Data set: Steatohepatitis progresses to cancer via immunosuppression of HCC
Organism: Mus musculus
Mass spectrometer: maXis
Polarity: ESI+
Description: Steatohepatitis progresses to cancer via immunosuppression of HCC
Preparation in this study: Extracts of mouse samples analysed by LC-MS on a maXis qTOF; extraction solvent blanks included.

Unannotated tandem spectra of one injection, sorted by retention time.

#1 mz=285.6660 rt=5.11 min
119.087 [99]
144.068 [79]
170.103 [85]
175.033 [83]
199.063 [103]
206.115 [194]
215.118 [469]
224.126 [999]
227.120 [117]
233.088 [162]
233.131 [477]
236.134 [117]
242.137 [447]
243.143 [188]
245.138 [273]
251.141 [582]
254.147 [156]
257.110 [97]
260.148 [886]
263.147 [140]
269.150 [144]
272.157 [574]

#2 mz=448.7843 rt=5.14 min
120.086 [156]
191.138 [156]
233.150 [146]
354.257 [188]
355.268 [309]
357.192 [197]
373.273 [172]
391.284 [194]
401.263 [156]
401.749 [159]
410.262 [185]
414.310 [213]
419.171 [150]
419.257 [258]
428.260 [251]
429.234 [608]
429.294 [156]
432.322 [223]
437.274 [150]
437.773 [204]
446.265 [185]
447.242 [999]

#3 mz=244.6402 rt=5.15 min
107.082 [106]
130.998 [106]
147.117 [114]
153.004 [129]
172.102 [106]
178.098 [122]
187.106 [239]
190.096 [190]
191.142 [114]
196.102 [171]
197.113 [125]
199.108 [110]
206.117 [281]
215.121 [870]
217.115 [110]
218.119 [160]
219.124 [110]
224.124 [843]
226.118 [140]
227.181 [137]
233.132 [999]
242.135 [539]

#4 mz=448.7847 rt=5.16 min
145.099 [255]
159.118 [202]
197.138 [180]
253.192 [180]
319.242 [304]
355.266 [370]
356.272 [180]
373.278 [629]
391.292 [180]
392.255 [220]
399.218 [194]
401.263 [418]
410.260 [211]
411.220 [392]
413.311 [246]
428.282 [211]
428.778 [295]
429.232 [845]
437.276 [519]
437.783 [282]
447.171 [202]
447.245 [999]

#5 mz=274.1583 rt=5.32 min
109.100 [235]
119.084 [367]
139.074 [213]
154.133 [206]
162.075 [220]
181.126 [220]
195.139 [235]
197.134 [206]
204.180 [220]
205.098 [206]
211.122 [235]
214.850 [206]
215.120 [228]
219.077 [235]
224.121 [999]
233.130 [610]
235.108 [257]
242.133 [367]
253.135 [235]
255.164 [566]
256.144 [228]
256.166 [713]

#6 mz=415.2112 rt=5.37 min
95.083 [100]
99.084 [143]
107.086 [141]
119.090 [126]
133.100 [132]
159.114 [98]
196.120 [158]
205.122 [111]
207.083 [94]
228.218 [109]
230.120 [102]
279.156 [187]
279.873 [94]
288.123 [96]
292.223 [126]
344.231 [102]
352.235 [121]
355.254 [96]
371.200 [98]
397.304 [124]
413.259 [126]
415.213 [999]

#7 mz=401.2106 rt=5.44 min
81.068 [334]
91.052 [325]
119.084 [223]
120.078 [218]
145.058 [307]
179.048 [455]
222.186 [822]
239.149 [228]
240.200 [279]
251.200 [200]
280.173 [497]
303.228 [200]
308.145 [251]
308.173 [999]
317.218 [190]
369.207 [195]
372.975 [190]
383.204 [627]
385.205 [204]
385.242 [288]
386.275 [218]
387.274 [214]

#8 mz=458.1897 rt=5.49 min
84.084 [214]
85.061 [214]
132.106 [240]
189.164 [259]
201.150 [198]
317.179 [244]
321.241 [202]
335.195 [999]
345.241 [183]
353.199 [545]
354.197 [263]
358.286 [255]
379.258 [183]
421.257 [214]
423.269 [187]
435.171 [934]
438.244 [202]
444.291 [202]
453.182 [473]
455.272 [255]
456.240 [313]
456.285 [286]

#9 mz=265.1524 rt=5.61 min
95.085 [117]
150.064 [108]
166.080 [93]
169.071 [169]
170.076 [290]
183.091 [97]
185.051 [104]
199.066 [99]
199.149 [158]
203.054 [121]
206.113 [147]
215.119 [501]
223.119 [119]
224.127 [999]
233.131 [571]
241.129 [162]
242.135 [365]
245.116 [99]
245.146 [93]
251.142 [108]
254.146 [741]
263.153 [517]

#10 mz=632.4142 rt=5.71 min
131.087 [92]
145.100 [94]
147.115 [106]
153.098 [76]
245.157 [162]
355.266 [999]
356.264 [233]
357.160 [81]
357.281 [105]
373.272 [209]
374.278 [205]
393.215 [73]
411.218 [120]
429.228 [155]
446.916 [70]
447.246 [382]
465.254 [444]
466.260 [89]
530.475 [70]
623.901 [155]
630.353 [124]
632.415 [452]

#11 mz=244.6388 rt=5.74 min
81.072 [109]
83.083 [94]
115.978 [94]
123.118 [101]
140.989 [113]
170.086 [135]
171.075 [128]
171.125 [116]
185.048 [90]
197.104 [207]
200.143 [113]
201.076 [113]
206.116 [94]
215.126 [128]
215.174 [90]
221.077 [90]
224.127 [627]
231.090 [101]
233.134 [999]
235.123 [143]
236.102 [79]
242.137 [650]

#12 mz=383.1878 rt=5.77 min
123.119 [68]
135.080 [70]
185.132 [80]
230.097 [64]
235.250 [66]
247.163 [66]
267.193 [64]
279.233 [109]
294.226 [70]
301.216 [999]
302.222 [200]
305.244 [91]
319.185 [64]
319.225 [136]
331.256 [72]
364.316 [111]
365.328 [64]
367.263 [239]
373.101 [70]
380.160 [78]
381.252 [371]
381.315 [126]

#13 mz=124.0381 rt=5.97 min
113.962 [38]
124.038 [999]

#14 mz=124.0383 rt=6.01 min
78.029 [26]
80.046 [33]
124.039 [999]

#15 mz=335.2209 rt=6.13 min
105.028 [545]
107.085 [350]
123.118 [999]
126.023 [571]
126.955 [376]
136.051 [623]
159.115 [402]
163.149 [337]
192.897 [558]
203.143 [350]
233.131 [415]
285.169 [480]
287.161 [389]
299.202 [713]
299.266 [389]
312.225 [376]
313.172 [415]
316.254 [363]
316.287 [648]
326.736 [376]
333.208 [973]
333.286 [389]

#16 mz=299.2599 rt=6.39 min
105.066 [128]
113.090 [62]
114.090 [72]
117.076 [55]
121.102 [113]
128.060 [62]
129.089 [81]
133.099 [66]
149.097 [55]
187.109 [72]
189.162 [55]
190.108 [72]
195.062 [55]
209.155 [60]
211.066 [60]
243.216 [81]
245.223 [111]
262.253 [121]
277.195 [92]
279.238 [107]
280.265 [999]
281.272 [241]

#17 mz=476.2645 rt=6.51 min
104.063 [92]
107.084 [75]
119.084 [705]
120.087 [79]
121.067 [90]
127.071 [69]
129.054 [133]
136.084 [103]
182.083 [75]
211.150 [69]
258.158 [67]
281.140 [124]
341.219 [71]
347.166 [99]
415.211 [999]
416.215 [137]
417.214 [103]
431.865 [69]
474.211 [96]
474.283 [114]
474.330 [82]
476.258 [495]

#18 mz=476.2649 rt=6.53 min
119.085 [999]
120.091 [95]
121.100 [105]
135.080 [218]
147.073 [80]
152.074 [58]
216.207 [71]
258.194 [73]
259.169 [68]
281.139 [191]
298.235 [62]
308.175 [58]
327.228 [107]
363.253 [59]
411.219 [71]
415.213 [453]
427.715 [58]
429.225 [59]
438.757 [61]
459.307 [62]
468.805 [61]
476.264 [163]

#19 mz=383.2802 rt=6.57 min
84.077 [43]
95.087 [48]
111.038 [45]
130.093 [72]
147.075 [45]
147.116 [117]
161.094 [45]
185.087 [55]
199.124 [55]
213.047 [70]
251.179 [45]
254.174 [62]
257.162 [70]
272.982 [57]
273.169 [52]
306.204 [48]
322.730 [45]
339.196 [50]
340.198 [53]
347.255 [99]
381.261 [115]
383.282 [999]

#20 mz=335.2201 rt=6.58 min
113.064 [82]
125.094 [70]
126.099 [68]
147.109 [75]
176.063 [89]
193.120 [66]
211.147 [91]
280.236 [117]
288.152 [89]
291.213 [70]
297.116 [113]
298.085 [75]
302.232 [77]
315.255 [66]
317.196 [70]
319.255 [124]
322.695 [77]
332.766 [75]
333.205 [138]
333.282 [96]
333.340 [124]
335.222 [999]

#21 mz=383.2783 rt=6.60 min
81.037 [29]
81.070 [32]
95.084 [55]
123.078 [29]
144.089 [32]
147.115 [37]
159.110 [42]
178.093 [29]
213.167 [42]
222.165 [33]
232.178 [26]
266.261 [26]
293.211 [138]
319.232 [28]
328.239 [30]
363.256 [31]
367.240 [71]
367.267 [36]
368.252 [29]
381.212 [40]
381.247 [47]
383.279 [999]

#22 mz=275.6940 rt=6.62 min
79.054 [470]
89.056 [530]
107.087 [439]
109.101 [454]
111.080 [454]
123.114 [485]
131.088 [485]
133.101 [515]
161.133 [651]
163.149 [757]
172.141 [439]
175.119 [939]
189.157 [454]
217.138 [560]
231.118 [666]
235.104 [515]
245.147 [545]
261.115 [530]
265.119 [591]
273.250 [999]
274.161 [439]
275.693 [969]

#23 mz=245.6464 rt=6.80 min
107.087 [330]
129.061 [299]
141.021 [258]
150.059 [299]
157.103 [330]
160.064 [350]
169.053 [402]
171.069 [422]
175.024 [258]
184.078 [288]
191.105 [422]
197.102 [278]
199.081 [268]
201.162 [288]
207.123 [288]
216.072 [381]
216.130 [288]
225.131 [515]
233.003 [330]
233.140 [299]
234.138 [999]
243.144 [319]

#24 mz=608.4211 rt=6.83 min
195.137 [37]
215.179 [46]
229.193 [49]
321.272 [42]
339.270 [45]
357.280 [999]
358.287 [193]
394.268 [96]
395.228 [118]
413.237 [253]
431.248 [360]
432.247 [86]
433.256 [43]
447.243 [75]
449.256 [427]
450.266 [146]
467.276 [188]
590.405 [44]
599.419 [97]
599.917 [70]
600.418 [82]
608.421 [908]

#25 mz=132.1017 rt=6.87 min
86.095 [742]
87.099 [104]
132.102 [999]

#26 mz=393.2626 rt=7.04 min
81.071 [43]
84.080 [43]
110.072 [70]
133.101 [47]
137.133 [52]
147.118 [106]
149.136 [46]
159.122 [51]
162.076 [47]
167.071 [43]
184.074 [52]
221.153 [98]
237.150 [55]
241.147 [58]
279.227 [51]
309.277 [54]
345.219 [44]
349.262 [44]
353.225 [46]
355.272 [46]
391.260 [63]
393.263 [999]

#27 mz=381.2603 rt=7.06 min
81.068 [76]
88.021 [71]
139.111 [68]
145.098 [126]
155.010 [66]
157.099 [66]
167.008 [71]
176.051 [91]
193.103 [73]
222.133 [96]
231.132 [89]
271.062 [63]
278.212 [71]
287.211 [91]
315.715 [126]
341.079 [73]
352.996 [73]
363.211 [121]
369.208 [66]
379.188 [89]
379.242 [228]
381.260 [999]

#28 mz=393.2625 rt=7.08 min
97.098 [105]
119.054 [68]
149.134 [62]
154.978 [66]
156.073 [91]
176.119 [66]
193.121 [62]
203.182 [82]
209.102 [60]
213.160 [113]
253.219 [66]
261.222 [64]
263.232 [62]
266.910 [54]
310.279 [60]
346.160 [56]
355.292 [76]
381.729 [70]
386.232 [60]
391.246 [400]
391.335 [64]
393.266 [999]

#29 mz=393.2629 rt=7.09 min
86.030 [49]
97.064 [44]
133.099 [44]
135.080 [86]
137.079 [51]
156.077 [159]
157.099 [49]
161.136 [51]
167.115 [64]
174.092 [49]
195.124 [51]
199.108 [51]
223.148 [44]
229.086 [47]
263.239 [75]
320.237 [46]
340.716 [51]
359.879 [46]
373.277 [61]
391.244 [205]
391.286 [63]
393.265 [999]

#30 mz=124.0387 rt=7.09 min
84.047 [90]
124.038 [999]

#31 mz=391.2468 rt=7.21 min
95.084 [32]
109.064 [21]
125.094 [24]
129.104 [27]
151.098 [24]
156.088 [23]
159.115 [22]
168.036 [25]
173.062 [22]
189.133 [29]
192.114 [24]
221.121 [22]
239.918 [23]
282.251 [27]
284.157 [24]
291.216 [38]
301.118 [24]
355.282 [43]
369.712 [24]
372.254 [22]
373.314 [29]
391.247 [999]

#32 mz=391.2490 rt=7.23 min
84.079 [19]
120.086 [18]
123.115 [16]
149.094 [19]
149.132 [25]
165.164 [36]
227.207 [18]
245.219 [21]
262.224 [30]
263.240 [51]
264.243 [21]
281.924 [17]
306.666 [26]
311.258 [19]
348.698 [19]
355.284 [27]
359.212 [19]
371.263 [17]
382.207 [22]
389.205 [29]
389.247 [32]
391.246 [999]

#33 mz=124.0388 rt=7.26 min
96.018 [46]
124.038 [999]

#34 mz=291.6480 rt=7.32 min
81.072 [379]
86.089 [400]
104.106 [536]
107.083 [294]
115.057 [284]
118.917 [358]
123.114 [368]
124.999 [305]
130.998 [873]
169.048 [442]
172.951 [778]
178.078 [326]
184.073 [999]
190.018 [305]
198.975 [347]
216.982 [389]
228.967 [284]
244.029 [284]
255.230 [358]
267.138 [294]
269.108 [400]
283.135 [599]

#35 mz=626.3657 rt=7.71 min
122.057 [440]
134.059 [116]
140.069 [132]
152.072 [359]
155.011 [135]
188.093 [818]
189.098 [80]
206.104 [205]
220.038 [250]
234.977 [63]
276.064 [198]
279.235 [70]
542.325 [999]
543.326 [279]
544.337 [241]
572.337 [128]
590.345 [424]
592.355 [78]
608.359 [169]
609.359 [102]
610.371 [69]
626.365 [924]

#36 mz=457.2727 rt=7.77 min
120.965 [63]
136.930 [143]
154.942 [51]
176.992 [301]
192.957 [58]
210.967 [53]
228.978 [149]
252.920 [67]
266.284 [175]
284.297 [74]
308.945 [122]
337.151 [78]
337.268 [65]
364.971 [51]
399.229 [90]
417.239 [999]
418.242 [94]
433.199 [112]
435.751 [88]
438.298 [78]
451.211 [233]
457.274 [333]

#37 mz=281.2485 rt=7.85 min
86.095 [619]
104.106 [409]
118.920 [497]
136.931 [999]
149.131 [391]
154.941 [660]
162.946 [368]
172.952 [940]
180.959 [374]
184.074 [502]
190.967 [555]
192.955 [397]
245.228 [362]
248.135 [818]
257.137 [432]
261.158 [438]
263.240 [695]
269.156 [672]
270.166 [871]
271.129 [473]
278.161 [555]
281.249 [538]

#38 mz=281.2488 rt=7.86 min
83.084 [517]
104.105 [350]
111.115 [210]
118.921 [999]
123.086 [214]
124.995 [210]
136.931 [665]
149.013 [175]
151.148 [264]
154.942 [439]
172.953 [451]
184.074 [334]
190.964 [202]
198.966 [249]
216.981 [222]
248.138 [649]
257.144 [408]
263.240 [556]
268.855 [190]
270.165 [509]
278.164 [439]
279.173 [280]

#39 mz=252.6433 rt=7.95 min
102.924 [104]
118.919 [345]
122.912 [118]
133.105 [236]
136.931 [972]
138.933 [123]
141.128 [114]
154.942 [999]
172.955 [708]
174.942 [136]
175.124 [118]
180.956 [86]
190.935 [136]
190.961 [422]
195.966 [164]
199.171 [154]
208.970 [145]
210.968 [100]
212.095 [118]
212.987 [114]
228.981 [227]
248.153 [159]

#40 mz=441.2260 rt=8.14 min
84.079 [25]
119.081 [17]
129.091 [17]
135.113 [19]
202.071 [17]
228.982 [27]
257.195 [18]
266.282 [60]
284.299 [24]
307.135 [24]
311.245 [17]
315.187 [19]
325.732 [21]
371.172 [19]
421.293 [21]
423.336 [24]
437.302 [19]
438.299 [39]
439.246 [38]
439.292 [55]
439.392 [73]
441.226 [999]

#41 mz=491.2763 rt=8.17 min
104.104 [59]
118.088 [34]
125.064 [36]
173.021 [39]
176.992 [214]
184.075 [74]
191.051 [50]
192.001 [40]
195.006 [103]
203.110 [34]
248.024 [68]
251.028 [142]
331.284 [46]
332.292 [40]
357.284 [36]
388.320 [38]
399.232 [101]
455.350 [38]
488.358 [36]
488.415 [65]
489.345 [62]
491.277 [999]

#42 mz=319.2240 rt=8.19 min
81.059 [28]
83.082 [30]
93.071 [32]
123.121 [38]
143.004 [33]
145.094 [41]
165.119 [26]
180.023 [47]
184.087 [44]
189.095 [33]
241.140 [32]
265.125 [33]
274.172 [32]
277.122 [29]
285.137 [26]
294.167 [25]
294.213 [26]
300.143 [50]
300.199 [36]
304.223 [31]
317.214 [378]
319.226 [999]

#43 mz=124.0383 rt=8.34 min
84.959 [54]
115.961 [28]
124.038 [999]

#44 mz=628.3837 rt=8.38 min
122.059 [452]
134.060 [65]
140.070 [81]
152.069 [197]
170.079 [49]
188.093 [557]
206.100 [88]
220.037 [323]
276.064 [200]
325.231 [76]
466.333 [58]
526.323 [52]
544.341 [884]
545.347 [274]
546.351 [120]
574.350 [132]
592.364 [311]
593.373 [101]
594.368 [54]
610.375 [279]
611.375 [93]
628.385 [999]

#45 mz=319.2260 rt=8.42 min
105.074 [32]
117.026 [36]
131.085 [42]
158.122 [28]
177.126 [20]
184.075 [39]
187.054 [31]
192.145 [13]
252.268 [20]
262.288 [34]
265.155 [40]
278.118 [17]
299.161 [20]
303.250 [41]
313.148 [34]
313.205 [33]
317.175 [49]
317.212 [63]
319.225 [999]

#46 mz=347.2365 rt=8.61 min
83.083 [93]
91.055 [86]
95.084 [110]
107.090 [64]
109.099 [125]
112.027 [105]
119.085 [71]
121.101 [97]
131.002 [137]
133.100 [88]
149.010 [139]
161.095 [68]
167.024 [149]
196.114 [95]
204.110 [63]
207.076 [76]
255.295 [59]
287.243 [107]
303.186 [130]
317.181 [130]
335.194 [132]
347.235 [999]

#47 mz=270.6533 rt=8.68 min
99.043 [289]
118.926 [180]
136.932 [546]
144.100 [219]
154.939 [999]
162.100 [133]
172.951 [468]
173.128 [140]
190.957 [180]
195.088 [195]
198.078 [140]
198.972 [172]
210.971 [203]
229.115 [289]
243.177 [203]
252.205 [211]
262.142 [94]
268.110 [195]

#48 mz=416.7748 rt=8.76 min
136.086 [64]
136.932 [238]
137.090 [107]
137.130 [77]
154.942 [217]
172.954 [332]
190.963 [137]
208.015 [69]
209.111 [81]
211.099 [86]
230.996 [84]
241.152 [73]
252.871 [66]
292.176 [77]
294.319 [124]
311.180 [84]
312.192 [96]
357.239 [81]
359.304 [103]
368.755 [69]
396.352 [71]
416.772 [999]

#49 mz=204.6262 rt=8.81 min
81.068 [45]
93.067 [64]
95.083 [109]
107.071 [39]
112.990 [75]
121.103 [90]
123.105 [47]
131.001 [523]
135.116 [111]
137.129 [34]
149.011 [325]
167.022 [166]
184.112 [101]
187.915 [37]
193.120 [999]
194.117 [68]
202.126 [73]

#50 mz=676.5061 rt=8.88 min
311.191 [37]
348.244 [144]
348.746 [74]
351.251 [999]
352.254 [156]
512.374 [118]
512.877 [74]

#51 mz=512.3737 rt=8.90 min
104.107 [219]
124.998 [37]
131.002 [41]
149.014 [43]
184.074 [119]
223.048 [44]
230.136 [134]
293.180 [45]
294.316 [36]
311.190 [220]
312.195 [40]
329.204 [101]
341.305 [298]
342.307 [64]
348.244 [999]
348.744 [317]
349.251 [74]
385.227 [44]
477.302 [37]
509.383 [77]
510.392 [567]
512.374 [148]

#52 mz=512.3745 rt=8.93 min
104.106 [184]
124.998 [59]
173.018 [39]
184.075 [140]
223.051 [36]
230.138 [108]
293.180 [44]
311.192 [112]
329.201 [104]
341.306 [752]
342.310 [233]
348.243 [999]
348.746 [523]
349.248 [139]
466.326 [95]
477.306 [39]
478.298 [35]
495.313 [69]
496.310 [41]
509.378 [56]
510.391 [673]
512.370 [189]

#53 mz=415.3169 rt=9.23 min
81.067 [139]
83.083 [197]
95.083 [143]
97.103 [151]
123.114 [158]
135.114 [92]
139.109 [90]
141.128 [76]
165.165 [143]
179.181 [82]
203.182 [133]
221.188 [74]
245.228 [600]
263.238 [999]
264.241 [233]
265.250 [90]
337.276 [722]
338.284 [127]
355.284 [266]
356.282 [84]
399.333 [72]
413.282 [102]

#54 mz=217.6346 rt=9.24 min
81.069 [196]
82.071 [36]
95.087 [80]
107.083 [64]
109.099 [44]
112.991 [50]
119.087 [45]
123.117 [44]
131.001 [374]
149.011 [100]
151.005 [42]
163.146 [55]
167.022 [180]
194.165 [58]
197.120 [999]
197.250 [45]
198.123 [44]
206.126 [432]
215.125 [91]

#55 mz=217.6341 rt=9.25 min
79.052 [70]
81.069 [171]
83.086 [38]
97.100 [58]
112.992 [67]
123.115 [44]
125.098 [44]
131.000 [370]
134.994 [46]
147.123 [38]
148.910 [50]
149.014 [442]
150.017 [64]
167.022 [330]
178.122 [52]
191.082 [38]
197.081 [54]
197.120 [999]
206.127 [786]
207.123 [44]
207.169 [46]
215.120 [58]

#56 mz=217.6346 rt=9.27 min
79.053 [137]
81.068 [88]
93.069 [72]
95.084 [115]
98.975 [40]
109.102 [39]
120.087 [44]
131.002 [645]
133.078 [57]
134.993 [41]
149.012 [266]
150.014 [57]
161.134 [55]
163.141 [40]
167.025 [133]
175.147 [53]
197.120 [999]
198.114 [48]
203.215 [43]
206.126 [886]
207.127 [41]
215.132 [63]

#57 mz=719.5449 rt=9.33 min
184.076 [40]
337.206 [56]
365.268 [200]
366.268 [45]
367.281 [45]
368.260 [94]
368.758 [35]
374.259 [124]
374.762 [64]
377.267 [999]
378.271 [242]
545.405 [72]
545.898 [40]

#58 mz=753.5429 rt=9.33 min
117.073 [70]
149.011 [81]
184.074 [237]
222.126 [279]
319.202 [88]
337.209 [134]
369.212 [68]
374.260 [280]
374.762 [85]
377.264 [122]
399.268 [999]
399.770 [450]
400.269 [147]
401.264 [106]
551.401 [110]
551.908 [78]
576.407 [550]
576.910 [537]
577.410 [196]
750.494 [62]
751.473 [76]
751.534 [72]

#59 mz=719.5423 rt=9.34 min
184.073 [35]
337.203 [34]
365.268 [276]
366.269 [57]
367.280 [32]
368.260 [138]
368.764 [33]
374.264 [101]
374.763 [43]
377.268 [999]
378.271 [204]
545.398 [93]
545.903 [37]
551.399 [54]

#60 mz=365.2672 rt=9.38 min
85.061 [41]
112.026 [39]
136.090 [49]
149.014 [83]
149.133 [43]
159.115 [50]
185.133 [62]
199.147 [58]
206.126 [50]
237.139 [72]
263.232 [58]
306.085 [41]
319.191 [43]
325.207 [101]
335.190 [58]
337.200 [97]
338.210 [45]
348.267 [44]
363.150 [57]
363.248 [49]
363.299 [58]
365.269 [999]
